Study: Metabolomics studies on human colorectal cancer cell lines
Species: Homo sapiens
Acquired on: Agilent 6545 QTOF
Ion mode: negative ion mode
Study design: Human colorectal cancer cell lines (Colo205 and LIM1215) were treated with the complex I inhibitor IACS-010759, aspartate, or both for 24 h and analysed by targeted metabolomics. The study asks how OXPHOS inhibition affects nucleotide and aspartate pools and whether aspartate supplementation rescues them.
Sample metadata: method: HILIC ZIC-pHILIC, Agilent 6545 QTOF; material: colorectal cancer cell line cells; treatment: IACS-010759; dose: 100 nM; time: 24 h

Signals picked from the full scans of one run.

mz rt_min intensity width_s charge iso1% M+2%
648.821 30.30 3.5e3 10 1 48 -
232.944 30.30 3.5e3 7 - - -
100.946 30.30 3.2e3 22 - - -
276.044 30.30 3.1e3 10 - - -
373.104 30.30 2.8e3 23 - - -
471.117 30.30 2.7e3 6 - - -
364.915 30.30 2.7e3 10 - - -
207.012 30.30 2.6e3 7 - - -
398.065 30.30 2.6e3 13 - - -
266.175 30.30 2.5e3 5 - - -
381.067 30.30 2.3e3 11 - - -
396.001 30.30 2.1e3 5 - - -
439.876 30.31 1.0e4 6 - - -
335.901 30.31 9.9e3 6 - - -
484.879 30.31 9.0e3 12 1 36 25
135.945 30.31 8.9e3 7 - - -
485.133 30.31 8.8e3 5 1 29 -
544.846 30.31 8.3e3 7 1 30 23
190.031 30.31 8.2e3 116 - - -
518.851 30.31 8.2e3 6 1 46 30
499.150 30.31 8.1e3 7 1 31 -
406.902 30.31 7.8e3 7 1 24 -
164.051 30.31 7.1e3 13 - - -
817.145 30.31 7.0e3 53 1 48 -
396.887 30.31 6.7e3 6 - - -
232.925 30.31 6.6e3 6 - - -
292.891 30.31 6.6e3 5 - - -
233.020 30.31 6.5e3 12 - - -
339.924 30.31 6.2e3 80 - - -
347.103 30.31 6.2e3 36 - - -
154.947 30.31 5.9e3 7 - - -
474.844 30.31 5.6e3 3 - - -
165.036 30.31 5.6e3 15 - - -
135.969 30.31 5.5e3 13 - - -
439.899 30.31 5.4e3 5 - - -
326.031 30.31 5.3e3 73 - - -
86.011 30.31 5.0e3 85 - - -
310.903 30.31 4.9e3 3 - - -
342.025 30.31 4.9e3 80 - - -
622.824 30.31 4.9e3 7 1 61 31
